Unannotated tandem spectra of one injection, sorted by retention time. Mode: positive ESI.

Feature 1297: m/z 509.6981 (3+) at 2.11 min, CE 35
**++ (5-20%)** 309.1897, 265.1637, 229.6511, 134.0885, 131.0700
**+++ (20-50%)** 221.1377, 199.1245, 177.1116, 173.4612
**++++ (above 50% of base peak)** 133.0854

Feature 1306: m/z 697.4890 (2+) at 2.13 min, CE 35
**++ (5-20%)** 689.4763, 688.9734, 343.1310, 285.2772, 225.1272, 221.1373, 199.1246
**+++ (20-50%)** 697.4874, 177.1114
**++++ (above 50% of base peak)** 133.0853

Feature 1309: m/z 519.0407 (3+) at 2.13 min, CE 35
**++ (5-20%)** 1367.6041, 425.7791, 411.5371, 265.1638, 239.0170, 207.6369
**+++ (20-50%)** 221.1374, 177.1113
**++++ (above 50% of base peak)** 173.4629, 133.0853

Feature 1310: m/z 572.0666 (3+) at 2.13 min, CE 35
**++ (5-20%)** 397.2428, 283.1749, 229.6503, 199.1244, 175.0958
**+++ (20-50%)** 341.3414, 265.1637
**++++ (above 50% of base peak)** 221.1374, 177.1113, 173.4612

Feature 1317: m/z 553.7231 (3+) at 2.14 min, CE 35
**++ (5-20%)** 357.3369, 313.3096, 265.1642, 221.6394, 199.6264
**+++ (20-50%)** 199.1246, 178.1148, 173.4611
**++++ (above 50% of base peak)** 221.1378, 177.1115

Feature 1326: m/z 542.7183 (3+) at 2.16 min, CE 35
**+++ (20-50%)** 1441.2574, 1283.3668, 820.5532, 628.1542, 309.1892, 147.3722, 147.3529
**++++ (above 50% of base peak)** 177.1112, 173.4619, 147.3630

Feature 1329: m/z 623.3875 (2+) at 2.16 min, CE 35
**++ (5-20%)** 397.2433, 269.1530, 265.1631, 225.1267, 173.4670
**+++ (20-50%)** 221.1377, 177.1114, 121.0643
**++++ (above 50% of base peak)** 173.4580, 133.0854

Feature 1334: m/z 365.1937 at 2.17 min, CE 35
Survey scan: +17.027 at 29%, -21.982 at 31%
**+++ (20-50%)** 331.1894, 154.1586, 145.1003, 137.0589, 93.0695, 81.0696, 81.0331
**++++ (above 50% of base peak)** 349.1984, 121.0645, 107.0487

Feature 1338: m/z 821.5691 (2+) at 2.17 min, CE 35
**++ (5-20%)** 976.3843, 813.5517, 689.7296, 333.2116, 229.6520, 221.6398
**+++ (20-50%)** 661.8552, 221.1377
**++++ (above 50% of base peak)** 177.1114, 173.4605

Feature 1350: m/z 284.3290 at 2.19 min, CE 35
**++ (5-20%)** 279.7101, 266.1745, 239.1003, 191.1197, 191.0269, 178.8841, 122.8996, 57.0218
**+++ (20-50%)** 70.0649
**++++ (above 50% of base peak)** 284.3304

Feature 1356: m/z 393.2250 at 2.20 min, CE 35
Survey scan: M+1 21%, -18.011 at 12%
**+ (below 5%)** 375.2142, 360.3318, 239.1654, 83.9598
**++++ (above 50% of base peak)** 393.2249

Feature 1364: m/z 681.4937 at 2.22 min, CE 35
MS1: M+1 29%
**+ (below 5%)** 89.0591
**++++ (above 50% of base peak)** 353.2289

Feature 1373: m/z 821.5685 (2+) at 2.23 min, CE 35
**+++ (20-50%)** 1249.3240, 814.0578, 797.6537, 719.9623, 303.3062, 279.0754, 221.1374, 177.1116
**++++ (above 50% of base peak)** 173.4651, 173.4557

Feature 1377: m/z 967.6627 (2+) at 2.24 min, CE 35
**++ (5-20%)** 1388.9722, 959.1453, 385.3672, 341.3406, 265.1639, 221.1373, 173.4667
**+++ (20-50%)** 177.1113, 173.4565
**++++ (above 50% of base peak)** 967.6603

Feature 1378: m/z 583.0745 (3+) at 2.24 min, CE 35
**++ (5-20%)** 866.9828, 635.3834, 459.2199, 433.1361, 294.9536
**+++ (20-50%)** 265.1640, 173.4551
**++++ (above 50% of base peak)** 221.1375, 177.1115, 173.4642

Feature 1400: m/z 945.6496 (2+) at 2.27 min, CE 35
**++ (5-20%)** 1836.1804, 948.1323, 938.6412, 199.6267, 173.4761
**+++ (20-50%)** 177.1114, 173.4523
**++++ (above 50% of base peak)** 947.6536, 947.1517, 173.4651

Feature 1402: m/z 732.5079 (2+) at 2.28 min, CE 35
**++ (5-20%)** 1254.3755, 974.5678, 840.4626, 703.6771, 341.3415, 247.0293, 177.1116
**+++ (20-50%)** 732.5089, 133.0852
**++++ (above 50% of base peak)** 173.4623

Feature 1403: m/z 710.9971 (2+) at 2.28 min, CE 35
**+++ (20-50%)** 985.6423, 710.9994, 265.1642, 173.4650, 173.4579, 147.3723, 147.3634, 147.3524
**++++ (above 50% of base peak)** 177.1113, 133.0853

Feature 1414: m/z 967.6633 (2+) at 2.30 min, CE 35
**++ (5-20%)** 385.3672, 265.1636, 199.1240, 173.4683
**+++ (20-50%)** 959.6500, 341.3403, 221.1376
**++++ (above 50% of base peak)** 967.6597, 177.1114, 173.4591

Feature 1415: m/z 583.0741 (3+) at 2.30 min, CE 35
**++ (5-20%)** 1671.2139, 147.3736, 147.3645
**+++ (20-50%)** 243.1498, 221.1377, 199.1248, 173.4609, 147.3559, 147.3464
**++++ (above 50% of base peak)** 177.1113

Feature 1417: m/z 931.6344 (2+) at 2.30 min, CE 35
**++ (5-20%)** 1537.0396, 923.1199, 357.3357, 313.3092, 229.6504, 221.1375, 173.4552
**+++ (20-50%)** 177.1113, 173.4656
**++++ (above 50% of base peak)** 931.6305

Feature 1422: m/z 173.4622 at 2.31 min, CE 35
**++++ (above 50% of base peak)** 163.0436, 128.0700, 115.0527

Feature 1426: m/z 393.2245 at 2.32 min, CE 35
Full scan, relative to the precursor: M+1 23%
**+ (below 5%)** 375.2116, 295.9762, 106.9959, 106.8807, 69.0853
**++++ (above 50% of base peak)** 393.2239

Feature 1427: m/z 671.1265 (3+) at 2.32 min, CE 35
**++ (5-20%)** 1004.6138, 319.7624, 313.3101, 265.1636, 229.6505
**+++ (20-50%)** 243.1506, 221.1375, 199.1246
**++++ (above 50% of base peak)** 177.1114, 173.4611

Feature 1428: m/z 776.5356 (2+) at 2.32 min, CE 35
**+++ (20-50%)** 607.3890, 439.2029, 355.0690, 177.1112, 173.4632, 133.0853
**++++ (above 50% of base peak)** 776.5362, 663.4512, 551.3272, 495.2645

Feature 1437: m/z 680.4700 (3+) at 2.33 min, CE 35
**++ (5-20%)** 664.4567, 644.2018, 221.6394
**+++ (20-50%)** 1649.7750, 1647.4962, 341.3405, 221.1377, 199.1247
**++++ (above 50% of base peak)** 177.1115, 173.4611

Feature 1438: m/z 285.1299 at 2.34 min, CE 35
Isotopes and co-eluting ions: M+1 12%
**+ (below 5%)** 227.1930, 106.8873, 68.9853
**++ (5-20%)** 116.0701, 70.0648, 59.0601
**++++ (above 50% of base peak)** 285.1299

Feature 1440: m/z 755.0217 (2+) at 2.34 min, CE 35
**+++ (20-50%)** 1199.0757, 755.0228, 707.8735, 309.1910, 287.2303, 221.1369, 207.1212, 177.1113
**++++ (above 50% of base peak)** 173.4595, 133.0854

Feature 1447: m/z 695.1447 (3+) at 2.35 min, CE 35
**++ (5-20%)** 309.1899, 265.1642, 199.6264, 199.1244, 173.4626
**+++ (20-50%)** 1917.1295, 679.4095, 178.1153
**++++ (above 50% of base peak)** 221.1377, 177.1116

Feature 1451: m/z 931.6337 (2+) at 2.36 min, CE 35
**++ (5-20%)** 1537.0310, 1268.7754, 923.1209, 357.3360, 313.3090, 221.1375, 173.4676
**+++ (20-50%)** 177.1114
**++++ (above 50% of base peak)** 931.6306, 173.4582

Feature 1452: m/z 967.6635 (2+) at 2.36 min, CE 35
**++ (5-20%)** 1837.2675, 959.6449, 385.3671, 349.9766, 341.3408, 221.1375, 173.4540
**+++ (20-50%)** 967.6610, 177.1114
**++++ (above 50% of base peak)** 173.4634

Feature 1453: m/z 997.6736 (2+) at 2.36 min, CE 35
**++ (5-20%)** 1713.1486, 1625.1021, 989.1520, 357.3355, 313.3094, 265.1642, 221.1377, 173.4577
**+++ (20-50%)** 177.1115
**++++ (above 50% of base peak)** 997.6791

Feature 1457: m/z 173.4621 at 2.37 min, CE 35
**+++ (20-50%)** 154.0398, 131.9182, 96.8587, 96.0238, 95.0853, 60.0774
**++++ (above 50% of base peak)** 128.0702, 70.0647

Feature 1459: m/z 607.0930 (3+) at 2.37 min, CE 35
**++++ (above 50% of base peak)** 916.3918, 221.1382, 177.1111, 173.4585, 147.3799, 147.3718, 147.3634, 147.3541, 147.3453, 147.3367

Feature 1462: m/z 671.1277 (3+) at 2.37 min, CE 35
**++ (5-20%)** 353.2170, 341.7764, 265.1638
**+++ (20-50%)** 357.3361, 313.3091, 243.1509, 199.1246, 173.4625
**++++ (above 50% of base peak)** 221.1378, 177.1115

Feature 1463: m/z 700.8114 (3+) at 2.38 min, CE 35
**++ (5-20%)** 353.2165, 273.6770
**+++ (20-50%)** 683.5268, 357.3361, 341.7766, 265.1638, 199.1245
**++++ (above 50% of base peak)** 221.1377, 177.1114, 173.4615

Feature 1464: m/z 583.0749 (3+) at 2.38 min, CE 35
**+++ (20-50%)** 1495.5795, 1259.4701, 783.8105, 645.3293, 447.6688
**++++ (above 50% of base peak)** 1640.0167, 221.1380, 177.1114, 173.4646, 173.4559

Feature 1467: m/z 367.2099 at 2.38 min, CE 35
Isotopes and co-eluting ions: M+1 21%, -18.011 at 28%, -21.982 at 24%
**++ (5-20%)** 191.9750, 174.2138, 62.0528
**++++ (above 50% of base peak)** 367.2092

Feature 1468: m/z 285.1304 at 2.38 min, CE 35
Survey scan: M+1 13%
**+ (below 5%)** 185.9918
**++ (5-20%)** 142.0448, 136.9475, 116.0704, 70.0649
**++++ (above 50% of base peak)** 285.1302

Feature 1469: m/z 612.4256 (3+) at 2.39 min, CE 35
**+++ (20-50%)** 1103.0813, 947.6840, 838.2393, 282.0743, 240.0332, 199.1249
**++++ (above 50% of base peak)** 595.4746, 221.1378, 177.1116, 173.4626

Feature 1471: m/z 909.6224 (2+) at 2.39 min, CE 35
**++++ (above 50% of base peak)** 1548.4957, 337.0925, 221.1379, 177.1115, 173.4609, 147.3756, 147.3673, 147.3580, 147.3497, 147.3409

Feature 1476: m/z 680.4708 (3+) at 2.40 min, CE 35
**+++ (20-50%)** 1124.8159, 672.9772, 608.3925, 496.2686, 353.2150, 199.1248
**++++ (above 50% of base peak)** 664.4562, 221.1377, 177.1115, 173.4619

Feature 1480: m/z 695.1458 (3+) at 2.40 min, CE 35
**++ (5-20%)** 945.6566, 910.0811, 734.2714, 444.8561, 417.9937, 376.8970, 284.6083, 221.1378
**+++ (20-50%)** 177.1117
**++++ (above 50% of base peak)** 173.4595

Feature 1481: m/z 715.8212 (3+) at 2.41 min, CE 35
**++ (5-20%)** 265.1636, 229.6508
**+++ (20-50%)** 866.0919, 864.0382, 363.7875, 313.3089, 243.1510
**++++ (above 50% of base peak)** 221.1378, 177.1114, 173.4597

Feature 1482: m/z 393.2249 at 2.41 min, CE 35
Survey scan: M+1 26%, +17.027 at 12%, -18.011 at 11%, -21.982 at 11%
**++ (5-20%)** 375.2137, 221.8673, 211.1294, 197.9765, 196.1723, 131.1634, 129.8238, 108.1095, 85.8627
**++++ (above 50% of base peak)** 393.2245

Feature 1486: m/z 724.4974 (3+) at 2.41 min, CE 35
**++ (5-20%)** 1140.3262, 1012.1932, 945.6469, 353.2169, 265.1640
**+++ (20-50%)** 341.3407, 221.1377, 199.1247
**++++ (above 50% of base peak)** 177.1116, 173.4631

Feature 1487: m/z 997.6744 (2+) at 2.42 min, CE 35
**++ (5-20%)** 989.6605, 989.1633, 397.2393, 299.0602, 173.4661
**+++ (20-50%)** 313.3091, 221.1378, 177.1114, 173.4572
**++++ (above 50% of base peak)** 997.6804

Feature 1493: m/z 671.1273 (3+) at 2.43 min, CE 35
**++ (5-20%)** 1282.1050, 1069.9548, 696.4276
**+++ (20-50%)** 1791.2098, 1390.1498, 665.4512, 175.0956, 173.4621
**++++ (above 50% of base peak)** 221.1376, 177.1114

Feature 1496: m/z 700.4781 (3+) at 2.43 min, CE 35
**++ (5-20%)** 916.5681, 683.5289, 251.6637, 243.1507
**+++ (20-50%)** 353.2157, 313.3094, 199.1245
**++++ (above 50% of base peak)** 221.1377, 177.1115, 173.4619

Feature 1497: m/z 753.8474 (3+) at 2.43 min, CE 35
**++ (5-20%)** 1124.8243, 753.8446, 748.1686, 385.3666, 353.2165, 265.1637
**+++ (20-50%)** 341.3406
**++++ (above 50% of base peak)** 221.1377, 177.1116, 173.4627

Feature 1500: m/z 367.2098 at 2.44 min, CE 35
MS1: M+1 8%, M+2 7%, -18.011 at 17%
**+ (below 5%)** 315.3426, 151.1114, 145.0473, 130.1061, 66.9378
**++++ (above 50% of base peak)** 367.2089

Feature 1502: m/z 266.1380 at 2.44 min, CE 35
**++++ (above 50% of base peak)** 266.1348, 257.1377, 123.0910, 115.8524, 110.0958, 107.8714, 104.1447, 72.9324

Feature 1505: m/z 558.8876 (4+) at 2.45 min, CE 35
**++ (5-20%)** 1322.8757, 1166.0702, 969.0577, 265.1638, 226.5357
**+++ (20-50%)** 960.7346, 504.7778, 221.1373
**++++ (above 50% of base peak)** 177.1118, 173.4621

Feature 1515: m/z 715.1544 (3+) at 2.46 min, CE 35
**++ (5-20%)** 954.1406, 173.4549
**+++ (20-50%)** 1052.7650, 715.1541, 363.7897, 313.3089, 243.1510
**++++ (above 50% of base peak)** 221.1376, 177.1115, 173.4639

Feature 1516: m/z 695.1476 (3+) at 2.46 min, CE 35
**++ (5-20%)** 1771.7610, 1609.9299, 1590.6565, 840.5614, 753.1910, 593.1115, 268.5480, 221.1376
**+++ (20-50%)** 177.1115
**++++ (above 50% of base peak)** 173.4623

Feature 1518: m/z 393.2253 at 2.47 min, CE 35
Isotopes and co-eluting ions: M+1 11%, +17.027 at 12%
**++ (5-20%)** 304.1946, 221.7768, 133.8340, 118.8822, 111.8803, 84.9352, 63.9975
**+++ (20-50%)** 375.2145
**++++ (above 50% of base peak)** 393.2253

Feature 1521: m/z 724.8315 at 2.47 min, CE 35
**++ (5-20%)** 411.9156, 309.1917, 221.1389, 199.1256, 117.0911, 85.1013
**+++ (20-50%)** 177.1127, 87.0442
**++++ (above 50% of base peak)** 133.0863, 89.0599

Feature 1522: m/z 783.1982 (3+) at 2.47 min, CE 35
**+++ (20-50%)** 1649.7720, 1034.2030, 385.3663, 341.3403, 251.6630, 207.6377
**++++ (above 50% of base peak)** 783.1949, 221.1378, 177.1115, 173.4636

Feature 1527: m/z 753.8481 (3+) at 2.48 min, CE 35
**++ (5-20%)** 1474.6967, 1434.0277, 792.4308, 412.2311, 404.8824, 355.7940, 275.9749, 221.1373
**+++ (20-50%)** 177.1115
**++++ (above 50% of base peak)** 173.4595

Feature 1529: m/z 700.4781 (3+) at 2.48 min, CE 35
**++ (5-20%)** 1917.0248, 1916.7533, 1200.6378, 717.1461, 683.5262, 683.4031, 309.1895, 221.1373, 177.1119
**++++ (above 50% of base peak)** 173.4602

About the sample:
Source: Homo sapiens
Mass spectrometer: Obitrap ID-X Tribrid
Sample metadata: time: 2-10 days (fresh, pre-placement); method: HILIC, positive ESI, metabolomics; decomposition stage: Fresh; clinical group: deceased body donor; material: tibial bone
Project: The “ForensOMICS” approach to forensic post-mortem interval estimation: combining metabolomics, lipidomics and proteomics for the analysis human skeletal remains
